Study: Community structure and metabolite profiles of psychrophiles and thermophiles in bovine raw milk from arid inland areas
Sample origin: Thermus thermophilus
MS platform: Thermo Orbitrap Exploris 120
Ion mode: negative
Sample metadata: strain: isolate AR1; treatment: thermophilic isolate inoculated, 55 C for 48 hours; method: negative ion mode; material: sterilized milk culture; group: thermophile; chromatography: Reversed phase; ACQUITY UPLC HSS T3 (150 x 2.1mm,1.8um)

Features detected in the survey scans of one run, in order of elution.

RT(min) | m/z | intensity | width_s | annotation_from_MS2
6.23 | 711.485 | 2.0e5 | 12 |
6.24 | 513.311 | 5.3e5 | 2 |
6.24 | 809.194 | 4.5e5 | 3 |
6.24 | 614.122 | 3.1e5 | 3 |
6.24 | 549.975 | 2.8e5 | 2 |
6.25 | 100.934 | 1.6e6 | 8 |
6.25 | 465.326 | 3.0e5 | 2 |
6.25 | 483.207 | 7.5e5 | 2 |
6.25 | 809.090 | 4.0e5 | 4 |
6.25 | 699.136 | 2.9e5 | 5 |
6.25 | 709.164 | 6.7e6 | 4 |
6.25 | 781.095 | 4.4e5 | 4 |
6.26 | 959.184 | 2.9e5 | 3 |
6.27 | 557.338 | 2.6e5 | 2 |
6.27 | 489.278 | 1.1e6 | 2 |
6.27 | 271.228 | 2.6e5 | 4 |
6.28 | 297.244 | 1.3e6 | 3 |
6.28 | 661.147 | 4.0e6 | 3 |
6.28 | 678.137 | 4.3e5 | 2 |
6.28 | 666.061 | 3.5e5 | 2 |
6.28 | 317.213 | 2.7e5 | 4 |
6.28 | 733.077 | 2.2e5 | 2 |
6.28 | 651.118 | 1.8e5 | 2 |
6.29 | 845.107 | 4.5e5 | 4 |
6.29 | 763.147 | 3.3e5 | 4 |
6.30 | 773.177 | 6.0e6 | 4 |
6.30 | 873.102 | 6.6e5 | 3 |
6.30 | 617.386 | 2.2e5 | 2 |
6.30 | 423.218 | 1.8e5 | 11 |
6.32 | 401.131 | 8.9e5 | 28 |
6.32 | 920.450 | 4.8e5 | 2 |
6.32 | 742.149 | 3.5e5 | 3 |
6.32 | 937.217 | 2.8e5 | 3 |
6.32 | 647.093 | 2.4e5 | 43 |
6.32 | 741.058 | 1.8e5 | 2 |
6.33 | 725.159 | 3.1e6 | 3 |
6.33 | 797.090 | 2.0e5 | 2 |
6.34 | 937.115 | 7.5e5 | 3 |
6.34 | 293.213 | 6.6e5 | 3 | C18H29O3-
6.34 | 909.120 | 4.1e5 | 4 |
6.34 | 365.237 | 3.3e5 | 2 |
6.34 | 839.196 | 2.8e5 | 3 |
6.34 | 447.137 | 3.2e6 | 26 |
6.34 | 524.094 | 5.6e5 | 42 |
6.34 | 827.160 | 2.9e5 | 3 |
6.36 | 535.134 | 4.1e5 | 3 |
6.36 | 789.172 | 2.2e6 | 3 |
6.36 | 797.241 | 3.2e5 | 2 |
6.36 | 561.156 | 2.4e5 | 2 |
6.36 | 806.162 | 2.3e5 | 3 |
6.36 | 843.246 | 2.2e5 | 2 |
6.37 | 100.934 | 1.4e6 | 4 |
6.37 | 973.132 | 3.1e5 | 3 |
6.37 | 100.135 | 2.0e5 | 1 |
6.38 | 297.244 | 1.9e6 | 3 |
6.38 | 873.207 | 3.5e5 | 6 |
6.39 | 507.104 | 7.4e5 | 30 |
6.39 | 647.397 | 7.3e5 | 2 | C40H55O7-
6.39 | 525.094 | 2.3e5 | 40 |
6.39 | 799.410 | 1.9e5 | 8 |
6.39 | 709.513 | 3.1e5 | 9 |
6.40 | 853.184 | 1.9e6 | 2 |
6.40 | 953.109 | 2.0e5 | 2 |
6.40 | 870.174 | 1.7e5 | 2 |
6.41 | 599.146 | 5.9e5 | 3 |
6.41 | 489.278 | 4.9e5 | 2 |
6.41 | 699.485 | 2.4e5 | 9 |
6.41 | 581.014 | 3.7e5 | 3 |
6.42 | 223.029 | 4.2e5 | 5 |
6.43 | 917.196 | 1.4e6 | 3 |
6.43 | 409.263 | 2.6e5 | 2 |
6.44 | 937.218 | 3.7e5 | 5 |
6.44 | 587.127 | 2.3e5 | 41 |
6.44 | 100.934 | 1.1e6 | 1 |
6.44 | 221.155 | 1.0e6 | 2 |
6.45 | 509.101 | 2.4e5 | 6 |
6.45 | 663.159 | 5.2e5 | 3 |
6.45 | 419.051 | 2.7e5 | 3 |
6.45 | 526.092 | 1.8e5 | 14 |
6.46 | 981.209 | 8.4e5 | 2 |
6.46 | 645.028 | 7.5e5 | 2 |
6.46 | 373.046 | 2.7e5 | 3 |
6.46 | 327.113 | 6.0e5 | 27 |
6.46 | 540.891 | 5.9e5 | 2 |
6.47 | 837.189 | 6.1e6 | 8 |
6.47 | 538.894 | 3.4e5 | 2 |
6.47 | 508.105 | 2.8e5 | 31 |
6.47 | 100.135 | 2.3e5 | 1 |
6.48 | 789.172 | 1.4e6 | 4 |
6.48 | 727.171 | 4.7e5 | 3 |
6.49 | 891.173 | 2.3e5 | 5 |
6.49 | 901.201 | 6.3e6 | 6 |
6.49 | 709.040 | 4.8e5 | 2 |
6.49 | 100.135 | 3.0e5 | 4 |
6.49 | 463.311 | 2.1e5 | 19 |
6.49 | 453.290 | 1.8e5 | 2 |
6.50 | 564.345 | 3.5e5 | 21 |
6.50 | 107.248 | 2.8e5 | 2 |
6.51 | 233.155 | 2.7e6 | 2 |
6.51 | 471.349 | 4.1e5 | 3 |
